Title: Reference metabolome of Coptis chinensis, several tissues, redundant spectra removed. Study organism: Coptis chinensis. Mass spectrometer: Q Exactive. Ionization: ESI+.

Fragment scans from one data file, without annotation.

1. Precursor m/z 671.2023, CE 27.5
279.0887; 104 / 294.1123; 512 / 304.0966; 563 / 307.0840; 107 / 320.0911; 108 /
322.1071; 147 / 334.1070; 88 / 627.1780; 77 / 655.1707; 86 / 671.2018; 999

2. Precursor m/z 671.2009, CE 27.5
294.1117; 119 / 320.0930; 69 / 336.1229; 85 / 598.1335; 100 / 612.1508; 85 /
613.1575; 64 / 626.1322; 147 / 641.1551; 507 / 656.1724; 83 / 671.2017; 999

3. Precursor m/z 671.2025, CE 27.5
275.0938; 127 / 276.1017; 125 / 304.0967; 949 / 307.0837; 136 / 320.0909; 79 /
334.1074; 56 / 613.1604; 59 / 625.1610; 94 / 641.1552; 84 / 671.2019; 999

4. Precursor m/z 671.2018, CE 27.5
275.0936; 109 / 276.1012; 103 / 279.0888; 116 / 294.1124; 551 / 304.0966; 702 /
307.0841; 112 / 320.0909; 118 / 322.1073; 137 / 655.1714; 97 / 671.2021; 999

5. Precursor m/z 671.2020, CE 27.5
276.1020; 98 / 291.1249; 88 / 304.0965; 67 / 305.1046; 108 / 320.1278; 468 /
627.1752; 133 / 639.1752; 80 / 641.1560; 132 / 655.1708; 191 / 671.2025; 999

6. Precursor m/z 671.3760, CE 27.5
75.0598; 12 / 81.0711; 13 / 83.0613; 12 / 95.0860; 15 / 139.1115; 14 /
162.0874; 13 / 270.9362; 13 / 334.1070; 17 / 671.3768; 999

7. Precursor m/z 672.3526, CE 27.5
320.0916; 999 / 338.1380; 28 / 672.3536; 272

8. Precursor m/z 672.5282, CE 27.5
81.0706; 21 / 221.1648; 14 / 235.1785; 17 / 391.2568; 500 / 443.3623; 23 /
457.3764; 80 / 471.3946; 15 / 485.4090; 130 / 499.4243; 64 / 672.5294; 999

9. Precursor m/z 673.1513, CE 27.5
55.0360; 9 / 91.0198; 8 / 177.0556; 9 / 334.1084; 11 / 337.1261; 11 /
372.8925; 9 / 435.1934; 10 / 599.2455; 11 / 673.1526; 999

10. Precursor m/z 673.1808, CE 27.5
320.0920; 257 / 321.0949; 211 / 336.1235; 60 / 597.1281; 84 / 615.1418; 51 /
625.1227; 91 / 643.1340; 295 / 657.1523; 72 / 658.1569; 273 / 673.1815; 999

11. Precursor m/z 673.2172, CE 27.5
320.0915; 128 / 334.1073; 117 / 336.1232; 73 / 456.1429; 237 / 468.1447; 65 /
470.1207; 199 / 484.1387; 362 / 485.1461; 347 / 500.1700; 999 / 673.2100; 600

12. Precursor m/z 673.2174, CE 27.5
456.1468; 92 / 470.1215; 128 / 484.1397; 139 / 485.1476; 154 / 500.1699; 405 /
629.1956; 94 / 643.1680; 176 / 657.1876; 184 / 658.2018; 90 / 673.2188; 999

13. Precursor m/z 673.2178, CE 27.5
321.1004; 37 / 336.0866; 68 / 336.1245; 112 / 615.1776; 77 / 629.1908; 146 /
641.1891; 70 / 643.1713; 197 / 657.1870; 304 / 658.1915; 67 / 673.2176; 999

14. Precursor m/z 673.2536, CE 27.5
294.1122; 69 / 308.0910; 28 / 322.1072; 78 / 323.1150; 266 / 336.1228; 62 /
338.1385; 999

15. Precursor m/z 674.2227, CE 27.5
292.0968; 35 / 320.0918; 999

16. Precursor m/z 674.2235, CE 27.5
292.0966; 39 / 320.0918; 999 / 674.2216; 23

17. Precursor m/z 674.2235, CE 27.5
292.0966; 39 / 320.0918; 999 / 674.2216; 23

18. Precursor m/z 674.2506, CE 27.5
136.0618; 999 / 268.1037; 313

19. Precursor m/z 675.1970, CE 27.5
305.0683; 217 / 306.0753; 254 / 319.0836; 202 / 320.0904; 369 / 322.0708; 317 /
323.0788; 292 / 334.1073; 460 / 335.1105; 475 / 338.1020; 999 / 675.1932; 460

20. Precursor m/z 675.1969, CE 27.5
249.0783; 101 / 305.0679; 167 / 306.0759; 242 / 307.0838; 123 / 320.0899; 217 /
322.0710; 284 / 323.0786; 304 / 334.1071; 252 / 335.1106; 231 / 338.1021; 999

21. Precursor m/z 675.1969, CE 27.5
249.0783; 101 / 305.0679; 167 / 306.0759; 242 / 307.0838; 123 / 320.0899; 217 /
322.0710; 284 / 323.0786; 304 / 334.1071; 252 / 335.1106; 231 / 338.1021; 999

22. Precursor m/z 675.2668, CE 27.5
294.1123; 77 / 308.0915; 27 / 322.1072; 78 / 323.1150; 267 / 338.1384; 999 /
339.1405; 21

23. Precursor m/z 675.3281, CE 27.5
215.0034; 121 / 250.8628; 133 / 421.1160; 114 / 421.2423; 165 / 533.2535; 249 /
547.6041; 127 / 593.2726; 586 / 660.8113; 146 / 675.3190; 999

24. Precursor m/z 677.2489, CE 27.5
58.0661; 481 / 192.1018; 491 / 320.0905; 149 / 321.0972; 104 / 322.0717; 65 /
334.1072; 141 / 336.0862; 115 / 336.1221; 55 / 337.0936; 133 / 677.2455; 999

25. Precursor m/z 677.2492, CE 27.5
292.0604; 96 / 320.0550; 106 / 321.0631; 227 / 336.0866; 999 / 677.2493; 115

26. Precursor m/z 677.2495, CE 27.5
292.0602; 114 / 319.0836; 27 / 320.0560; 137 / 321.0631; 239 / 334.1068; 71 /
336.0867; 999

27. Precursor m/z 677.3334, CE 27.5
101.0720; 32 / 433.2414; 49 / 459.2150; 120 / 460.2237; 141 / 461.2315; 61 /
473.2321; 56 / 487.2472; 34 / 533.2558; 203 / 617.3118; 298 / 677.3322; 999

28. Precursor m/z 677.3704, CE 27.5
277.0893; 546 / 645.2044; 61 / 677.3712; 999

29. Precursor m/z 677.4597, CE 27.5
184.0017; 12 / 234.2223; 15 / 328.1644; 11 / 537.2543; 14 / 561.4111; 110 /
587.2062; 14 / 617.4382; 26 / 677.4600; 999

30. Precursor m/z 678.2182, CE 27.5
181.0489; 22 / 278.0811; 662 / 306.0760; 999 / 308.0919; 31 / 320.0938; 24 /
352.0812; 41 / 354.0968; 32 / 370.0907; 32 / 678.2178; 680
